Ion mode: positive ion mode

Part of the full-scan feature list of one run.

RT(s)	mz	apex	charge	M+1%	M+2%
966	622.635	6.1e1	1	53	-
966	111.523	4.3e1	-	-	-
966	591.571	3.9e1	-	-	-
966	526.543	3.8e1	1	39	-
966	574.538	3.5e1	-	-	-
966	690.482	3.5e1	-	-	-
966	510.506	3.2e1	-	-	-
966	644.613	3.1e1	-	-	-
966	384.351	2.5e1	-	-	-
966	413.273	2.3e1	-	-	-
966	751.527	1.8e1	-	-	-
966	410.356	1.3e1	-	-	-
966	554.572	5.9e1	-	-	-
966	182.969	4.8e1	-	-	-
966	650.661	4.4e1	-	-	-
966	534.517	3.5e1	-	-	-
966	635.627	2.8e1	-	-	-
966	659.635	2.4e1	-	-	-
966	937.599	2.0e1	-	-	-
966	645.604	1.9e1	-	-	-
967	690.689	4.2e1	-	-	-
967	401.294	3.4e1	-	-	-
967	621.621	3.1e1	-	-	-
967	507.462	1.9e1	-	-	-
967	586.550	1.8e1	-	-	-
967	714.706	1.7e1	-	-	-
967	568.582	5.1e1	-	-	-
967	536.528	4.6e1	-	-	-
967	570.600	2.8e1	-	-	-
967	103.960	2.5e1	-	-	-
967	649.662	2.4e1	-	-	-
967	633.633	2.3e1	-	-	-
967	559.499	1.9e1	-	-	-
967	555.566	1.8e1	-	-	-
967	679.704	1.7e1	-	-	-
968	610.636	4.5e1	-	-	-
968	560.524	3.4e1	-	-	-
968	565.546	3.4e1	-	-	-
968	538.536	5.2e1	-	-	-
968	602.561	4.5e1	-	-	-
968	567.565	4.1e1	-	-	-
968	508.497	2.9e1	-	-	-
968	597.611	2.3e1	-	-	-
968	284.295	2.1e1	-	-	-
968	170.101	1.3e1	-	-	-
969	548.527	5.2e1	-	-	-
969	652.670	3.3e1	-	-	-
969	555.576	2.9e1	-	-	-
969	547.512	2.2e1	-	-	-
969	494.466	1.8e1	-	-	-
969	712.675	1.7e1	-	-	-
969	666.440	1.4e1	-	-	-
969	604.584	6.3e1	-	-	-
969	616.591	4.4e1	-	-	-
969	630.612	3.3e1	-	-	-
969	784.588	2.1e1	-	-	-
969	339.351	2.0e1	-	-	-
969	763.509	1.5e1	-	-	-
970	618.601	5.7e1	-	-	-
970	634.632	5.1e1	-	-	-
970	780.554	4.9e1	-	-	-
970	565.556	3.9e1	-	-	-
970	609.619	3.9e1	-	-	-
970	676.676	3.4e1	-	-	-
970	617.584	3.4e1	-	-	-
970	310.323	3.2e1	-	-	-
970	526.532	3.1e1	-	-	-
970	663.472	2.4e1	-	-	-
970	651.673	2.2e1	-	-	-
970	716.704	1.6e1	-	-	-
970	524.520	4.8e1	-	-	-
970	616.580	4.7e1	-	-	-
970	540.551	4.6e1	-	-	-
970	760.585	3.9e1	-	-	-
970	644.620	3.6e1	-	-	-
970	577.545	3.6e1	-	-	-
970	678.690	3.1e1	-	-	-
970	545.474	2.0e1	-	-	-
971	562.536	4.5e1	-	-	-
971	664.677	3.3e1	-	-	-
971	567.574	3.3e1	-	-	-
971	539.538	3.0e1	-	-	-
971	586.530	2.9e1	-	-	-
971	625.646	2.4e1	-	-	-
971	670.631	2.3e1	-	-	-
971	782.566	2.1e1	-	-	-
971	633.622	1.9e1	-	-	-
971	527.551	1.4e1	-	-	-
971	661.661	2.7e1	-	-	-
971	520.503	2.4e1	-	-	-
971	643.609	2.2e1	-	-	-
971	694.729	1.8e1	-	-	-
971	384.358	1.7e1	-	-	-
971	217.106	1.6e1	-	-	-
971	158.961	1.3e1	-	-	-
972	650.664	5.1e1	-	-	-
972	143.967	4.3e1	-	-	-
972	537.519	3.9e1	-	-	-
972	635.638	3.1e1	-	-	-
972	512.528	2.4e1	-	-	-
972	640.590	2.2e1	-	-	-
972	112.517	1.8e1	-	-	-
972	453.798	1.5e1	-	-	-
972	310.318	3.5e1	-	-	-
972	600.552	3.1e1	-	-	-
972	644.629	2.9e1	-	-	-
972	619.590	2.8e1	-	-	-
972	656.604	2.7e1	-	-	-
972	927.248	2.3e1	-	-	-
972	838.651	1.6e1	-	-	-
972	514.531	1.6e1	-	-	-
972	228.201	1.3e1	-	-	-
973	560.517	3.5e1	-	-	-
973	637.648	2.7e1	-	-	-
973	102.132	2.5e1	-	-	-
973	692.709	2.5e1	-	-	-
973	781.562	2.5e1	-	-	-
973	542.563	2.1e1	-	-	-
973	757.569	2.0e1	-	-	-
973	629.579	2.0e1	-	-	-
973	554.563	5.5e1	-	-	-
973	633.607	2.5e1	-	-	-
973	498.502	2.2e1	-	-	-
973	113.018	1.9e1	-	-	-
973	339.347	1.9e1	-	-	-
974	550.536	4.6e1	-	-	-
974	610.628	4.4e1	-	-	-
974	624.649	3.7e1	-	-	-
974	522.508	3.5e1	-	-	-
974	182.195	3.3e1	-	-	-
974	549.520	2.8e1	-	-	-
974	570.607	2.3e1	-	-	-
974	556.599	1.9e1	-	-	-
974	485.387	1.5e1	-	-	-
974	606.596	5.9e1	-	-	-
974	145.959	2.2e1	-	-	-
974	103.960	2.1e1	-	-	-
974	612.651	2.0e1	-	-	-
974	371.284	1.9e1	-	-	-
974	626.641	1.9e1	-	-	-
974	583.486	1.3e1	-	-	-
975	579.565	5.0e1	-	-	-
975	588.553	4.3e1	-	-	-
975	648.646	4.1e1	-	-	-
975	523.507	2.4e1	-	-	-
975	626.565	1.7e1	-	-	-
975	540.352	1.2e1	-	-	-
975	607.606	3.7e1	-	-	-
975	676.677	3.3e1	-	-	-
975	445.318	2.5e1	-	-	-
975	142.994	1.6e1	-	-	-
975	391.288	1.3e1	-	-	-
975	730.723	1.2e1	-	-	-
976	636.654	5.3e1	-	-	-
976	399.305	2.7e1	-	-	-
976	525.527	2.7e1	-	-	-
976	494.480	2.6e1	-	-	-
976	633.621	2.6e1	-	-	-
976	480.452	1.6e1	-	-	-
976	604.586	6.2e1	-	-	-
976	578.572	6.1e1	-	-	-
976	622.632	5.5e1	-	-	-
976	633.155	3.6e1	-	-	-
976	551.540	3.3e1	-	-	-
976	510.509	3.1e1	-	-	-
976	243.890	3.0e1	-	-	-
976	756.569	2.1e1	-	-	-
976	434.339	2.1e1	-	-	-
976	628.201	2.0e1	-	-	-
976	675.666	1.8e1	-	-	-
977	565.546	3.2e1	-	-	-
977	549.526	3.0e1	-	-	-
977	583.603	2.7e1	-	-	-
977	603.559	2.5e1	-	-	-
977	663.667	2.5e1	-	-	-
977	698.649	1.9e1	-	-	-
977	384.346	1.7e1	-	-	-
977	667.704	1.6e1	-	-	-
977	492.457	1.5e1	-	-	-
977	644.606	3.7e1	-	-	-
977	182.965	3.0e1	-	-	-
977	626.576	2.5e1	-	-	-
977	816.655	2.2e1	-	-	-
977	519.473	2.0e1	-	-	-
977	796.562	1.7e1	-	-	-
977	927.270	1.5e1	-	-	-
977	494.821	1.3e1	-	-	-
978	652.679	3.2e1	-	-	-
978	577.551	3.2e1	-	-	-
978	684.639	1.9e1	-	-	-
978	339.359	1.8e1	-	-	-
978	440.370	1.3e1	-	-	-
978	666.435	1.3e1	-	-	-
978	102.094	1.2e1	-	-	-
978	646.634	5.5e1	-	-	-
978	536.521	4.7e1	-	-	-
978	602.566	3.8e1	-	-	-
978	614.555	3.5e1	-	-	-
978	589.553	3.3e1	-	-	-
978	141.964	3.3e1	-	-	-
978	662.658	3.2e1	-	-	-
978	619.599	3.2e1	-	-	-
978	628.594	2.8e1	-	-	-
978	575.533	2.5e1	-	-	-
979	568.587	5.0e1	-	-	-
979	593.584	4.6e1	-	-	-
979	600.545	3.5e1	-	-	-
979	621.617	3.1e1	-	-	-
979	512.520	2.9e1	-	-	-
979	609.609	2.7e1	-	-	-
979	631.606	2.4e1	-	-	-
979	532.476	2.3e1	-	-	-
979	440.370	1.3e1	-	-	-
979	552.550	5.8e1	-	-	-
979	548.521	4.2e1	-	-	-
979	560.525	3.4e1	-	-	-
979	570.594	2.7e1	-	-	-
979	760.584	2.5e1	-	-	-
979	691.482	2.2e1	-	-	-
979	706.722	2.0e1	-	-	-
979	817.675	1.9e1	-	-	-
979	700.711	1.6e1	-	-	-
980	555.568	2.7e1	-	-	-
980	621.420	1.9e1	-	-	-
980	639.649	1.8e1	-	-	-
980	518.476	1.5e1	-	-	-
980	596.610	5.0e1	-	-	-
980	579.564	3.7e1	-	-	-
980	780.576	3.6e1	1	56	-
980	588.559	3.2e1	-	-	-
980	605.581	3.0e1	-	-	-
980	407.340	1.8e1	-	-	-
980	110.023	1.4e1	-	-	-
981	620.624	5.3e1	-	-	-
981	574.540	3.4e1	-	-	-
981	357.265	2.9e1	-	-	-
981	623.640	2.7e1	-	-	-
981	563.543	2.6e1	-	-	-
981	542.566	2.4e1	-	-	-
981	385.295	2.0e1	-	-	-
981	569.586	1.9e1	-	-	-
981	716.706	1.8e1	1	72	-
981	665.682	1.7e1	-	-	-
981	626.653	1.5e1	-	-	-
981	105.957	1.3e1	-	-	-
981	662.669	3.7e1	-	-	-
981	443.340	2.9e1	-	-	-
981	399.315	2.9e1	-	-	-
981	650.455	2.9e1	-	-	-
981	614.568	2.7e1	-	-	-
981	674.454	1.7e1	-	-	-
981	136.024	1.5e1	-	-	-
981	341.274	1.5e1	-	-	-
982	576.556	4.3e1	-	-	-
982	658.634	3.4e1	-	-	-
982	534.502	3.2e1	-	-	-
982	535.510	2.3e1	-	-	-
982	631.589	2.3e1	-	-	-
982	514.546	1.7e1	-	-	-
982	517.464	1.4e1	-	-	-
982	453.791	1.3e1	-	-	-
982	606.596	6.3e1	-	-	-
982	582.601	5.0e1	-	-	-
982	610.632	4.3e1	-	-	-
982	184.993	3.5e1	-	-	-
982	672.649	3.0e1	-	-	-
982	520.493	2.4e1	-	-	-
982	881.622	2.3e1	-	-	-
982	511.500	2.2e1	-	-	-
982	839.620	1.9e1	-	-	-
982	571.487	1.8e1	-	-	-
982	611.650	1.8e1	-	-	-
982	763.524	1.6e1	-	-	-
982	486.505	1.5e1	-	-	-
982	569.464	1.3e1	-	-	-
982	492.458	1.3e1	-	-	-
983	632.617	5.5e1	-	-	-
983	597.619	2.6e1	-	-	-
983	182.965	2.2e1	-	-	-
983	571.599	1.6e1	-	-	-
983	554.567	5.5e1	-	-	-
983	838.638	3.8e1	-	-	-
983	141.962	3.0e1	-	-	-
983	549.517	2.6e1	-	-	-
983	643.593	2.1e1	-	-	-
983	653.664	2.1e1	-	-	-
983	391.288	1.8e1	-	-	-
984	406.339	4.4e1	-	-	-
984	579.574	3.4e1	-	-	-
984	525.526	2.6e1	-	-	-
984	565.553	3.0e1	-	-	-
984	688.671	2.9e1	-	-	-
984	718.706	1.9e1	-	-	-
984	145.962	1.5e1	-	-	-
985	338.350	5.1e1	-	-	-
985	575.540	2.4e1	-	-	-
985	603.570	2.2e1	-	-	-
985	559.504	2.1e1	-	-	-
985	651.672	2.0e1	-	-	-
985	494.457	1.6e1	-	-	-
985	566.576	5.7e1	-	-	-
985	620.614	5.0e1	-	-	-
985	664.663	3.8e1	-	-	-
985	638.653	3.2e1	-	-	-
985	649.646	3.2e1	-	-	-
985	642.602	3.1e1	-	-	-
985	508.485	2.6e1	-	-	-
985	633.611	2.6e1	-	-	-
985	780.565	2.6e1	-	-	-
985	837.618	2.0e1	-	-	-
985	544.495	2.0e1	-	-	-
985	533.479	2.0e1	-	-	-
985	679.704	1.8e1	-	-	-
985	681.723	1.5e1	-	-	-
986	564.556	5.2e1	-	-	-
986	563.526	3.5e1	-	-	-
986	441.361	2.5e1	-	-	-
986	641.603	2.3e1	-	-	-
986	217.110	2.3e1	-	-	-
986	489.347	1.7e1	-	-	-
986	501.395	1.5e1	-	-	-
986	552.557	5.2e1	1	57	-
986	793.577	4.1e1	-	-	-
986	630.596	4.1e1	-	-	-
986	537.520	2.8e1	-	-	-
986	702.692	2.7e1	-	-	-
986	539.547	2.4e1	-	-	-
987	604.590	5.7e1	-	-	-
987	636.645	5.3e1	-	-	-
987	484.386	1.9e1	-	-	-
987	703.564	1.8e1	-	-	-
987	556.481	1.7e1	-	-	-
987	140.998	1.6e1	-	-	-
987	243.888	1.6e1	-	-	-
987	113.018	1.3e1	-	-	-
987	610.639	3.9e1	-	-	-
987	607.606	3.0e1	-	-	-
987	512.529	2.6e1	1	46	-
987	103.959	2.4e1	-	-	-
987	102.135	2.2e1	-	-	-
987	521.480	2.0e1	-	-	-
987	170.103	1.8e1	-	-	-
987	719.574	1.6e1	-	-	-
987	111.524	1.4e1	-	-	-
988	581.591	3.2e1	-	-	-
988	664.679	2.8e1	-	-	-
988	143.962	2.7e1	-	-	-
988	546.509	2.4e1	-	-	-
988	407.342	1.8e1	-	-	-
988	708.507	1.7e1	-	-	-
988	639.212	1.7e1	-	-	-
988	749.550	5.1e1	-	-	-
988	648.647	4.5e1	-	-	-
988	182.196	3.9e1	-	-	-
988	744.596	3.6e1	-	-	-
988	643.600	2.3e1	-	-	-
988	498.517	2.1e1	-	-	-
988	186.984	1.5e1	-	-	-
988	327.258	1.5e1	-	-	-
988	619.434	1.4e1	-	-	-
989	568.585	5.1e1	1	46	-
989	550.539	4.7e1	-	-	-
989	551.545	3.2e1	-	-	-
989	603.561	2.9e1	-	-	-
989	413.285	2.8e1	-	-	-
989	561.517	2.5e1	-	-	-
989	654.634	2.3e1	-	-	-
989	339.350	1.9e1	-	-	-
989	478.438	1.3e1	-	-	-
989	620.626	4.9e1	-	-	-
989	664.674	3.7e1	-	-	-
989	652.673	3.1e1	-	-	-
989	623.638	3.1e1	-	-	-
989	674.669	2.9e1	-	-	-
989	595.597	2.8e1	-	-	-
989	556.585	2.1e1	-	-	-
989	273.174	2.0e1	-	-	-
990	552.546	5.5e1	-	-	-
990	548.519	3.6e1	-	-	-
990	705.522	3.4e1	-	-	-
990	591.560	3.4e1	-	-	-
990	445.317	3.1e1	-	-	-
990	595.608	2.8e1	-	-	-
990	508.496	2.2e1	-	-	-
990	506.482	1.9e1	-	-	-
990	480.452	1.8e1	-	-	-
990	399.318	3.1e1	-	-	-
990	626.202	3.0e1	-	-	-
990	534.510	2.4e1	-	-	-
991	650.663	4.1e1	-	-	-
991	676.680	3.3e1	-	-	-
991	533.480	2.3e1	-	-	-
991	614.557	3.7e1	-	-	-
991	401.292	3.4e1	-	-	-
991	510.499	3.1e1	-	-	-
991	605.578	2.7e1	-	-	-
991	661.498	2.6e1	-	-	-
991	637.652	2.5e1	-	-	-
991	670.624	2.4e1	-	-	-
991	555.574	2.2e1	-	-	-
